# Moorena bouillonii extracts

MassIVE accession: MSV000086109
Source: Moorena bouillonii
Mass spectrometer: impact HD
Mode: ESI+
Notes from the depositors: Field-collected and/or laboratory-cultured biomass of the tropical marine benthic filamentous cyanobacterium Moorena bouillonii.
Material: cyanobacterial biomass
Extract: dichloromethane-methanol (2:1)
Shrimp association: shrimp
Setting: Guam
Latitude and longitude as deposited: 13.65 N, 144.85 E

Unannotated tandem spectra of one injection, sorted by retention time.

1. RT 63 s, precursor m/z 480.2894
100.0830(0.02)
321.1576(1.00)
322.1606(0.21)
323.1640(0.02)
335.1738(0.05)
343.1908(0.02)
350.2613(0.03)
353.1854(0.76)
354.1887(0.16)
355.1902(0.02)
448.2621(0.42)
449.2654(0.12)
450.2683(0.02)
477.2693(0.13)
477.3655(0.05)
478.2715(0.08)
478.3682(0.03)
480.2900(0.53)

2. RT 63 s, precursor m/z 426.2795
100.0830(0.58)
105.0409(0.07)
109.0733(0.07)
119.0586(0.11)
133.0763(0.11)
143.0618(0.07)
145.0776(0.08)
146.0943(1.00)
147.0956(0.20)
161.1103(0.06)
175.1279(0.20)
179.1228(0.07)
185.1129(0.17)
203.1255(0.20)
221.1373(0.18)
239.1485(0.13)
384.2674(0.06)
426.2796(0.12)

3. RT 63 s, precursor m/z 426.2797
95.0556(0.08)
100.0829(0.66)
105.0417(0.09)
107.0576(0.08)
109.0732(0.08)
119.0589(0.13)
133.0762(0.12)
143.0620(0.07)
146.0942(1.00)
147.0952(0.20)
161.1107(0.07)
175.1278(0.22)
179.1231(0.08)
185.1132(0.17)
203.1253(0.19)
221.1372(0.17)
239.1490(0.11)
426.2799(0.11)

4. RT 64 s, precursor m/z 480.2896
100.0830(0.02)
168.0788(0.02)
293.1602(0.02)
321.1573(1.00)
322.1609(0.19)
323.1633(0.02)
335.1736(0.05)
350.2594(0.02)
353.1851(0.75)
354.1884(0.16)
355.1914(0.02)
448.2622(0.41)
449.2658(0.11)
450.2686(0.02)
477.2689(0.06)
477.3632(0.02)
478.2724(0.04)
480.2896(0.50)

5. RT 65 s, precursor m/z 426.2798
95.0557(0.08)
100.0829(0.63)
105.0414(0.08)
107.0572(0.07)
109.0732(0.09)
119.0590(0.11)
133.0768(0.11)
145.0779(0.07)
146.0941(1.00)
147.0954(0.19)
161.1107(0.07)
175.1278(0.21)
179.1230(0.08)
185.1132(0.17)
203.1253(0.19)
221.1371(0.17)
239.1492(0.12)
426.2798(0.12)

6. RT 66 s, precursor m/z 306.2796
83.0539(0.02)
100.0829(0.02)
125.0814(0.11)
126.0849(0.01)
142.1098(0.06)
179.9735(0.01)
207.1673(0.01)
207.9704(0.01)
224.1961(0.14)
225.1987(0.02)
306.2795(1.00)

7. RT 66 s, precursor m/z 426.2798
95.0558(0.08)
100.0830(0.63)
105.0412(0.10)
107.0570(0.07)
109.0732(0.08)
119.0591(0.11)
133.0763(0.12)
145.0779(0.07)
146.0942(1.00)
147.0951(0.20)
161.1107(0.07)
175.1279(0.24)
179.1234(0.08)
185.1131(0.17)
203.1255(0.18)
221.1370(0.19)
239.1491(0.11)
426.2796(0.11)

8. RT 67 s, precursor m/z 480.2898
100.0828(0.02)
146.0943(0.01)
168.0791(0.03)
293.1615(0.02)
321.1573(1.00)
322.1606(0.19)
323.1629(0.02)
335.1733(0.04)
350.2609(0.01)
353.1851(0.75)
354.1891(0.15)
355.1899(0.02)
448.2623(0.40)
449.2650(0.12)
450.2693(0.02)
477.2696(0.02)
477.3653(0.02)
480.2892(0.48)

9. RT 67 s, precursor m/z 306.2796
83.0534(0.02)
100.0828(0.02)
125.0815(0.10)
126.0843(0.01)
142.1101(0.06)
179.9736(0.01)
207.1687(0.01)
207.9708(0.01)
224.1963(0.14)
225.1989(0.02)
306.2796(1.00)

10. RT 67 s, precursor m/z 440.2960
93.0398(0.10)
100.0830(0.78)
105.0412(0.11)
109.0368(0.10)
119.0592(0.16)
123.0546(0.10)
133.0768(0.16)
143.0621(0.09)
145.0773(0.14)
146.0940(1.00)
147.0940(0.32)
161.1111(0.11)
175.1283(0.31)
185.1124(0.26)
203.1253(0.40)
221.1367(0.18)
235.1539(0.12)
380.2729(0.12)

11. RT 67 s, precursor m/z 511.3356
100.0828(0.56)
146.0940(0.81)
175.1275(0.13)
203.1250(0.20)
234.1696(0.21)
252.1817(0.61)
253.1853(0.12)
338.2232(0.13)
348.2082(0.22)
350.2243(0.83)
351.2272(0.15)
366.2203(0.30)
382.2511(0.46)
449.3326(0.35)
477.3283(1.00)
478.3311(0.29)
493.3224(0.17)
509.3554(0.46)

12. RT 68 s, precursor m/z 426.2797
95.0553(0.09)
100.0828(0.69)
105.0416(0.09)
107.0574(0.08)
109.0737(0.08)
119.0586(0.13)
133.0766(0.11)
143.0619(0.07)
145.0781(0.07)
146.0943(1.00)
147.0954(0.19)
175.1275(0.23)
179.1235(0.08)
185.1130(0.17)
203.1254(0.20)
221.1372(0.20)
239.1483(0.11)
426.2795(0.12)
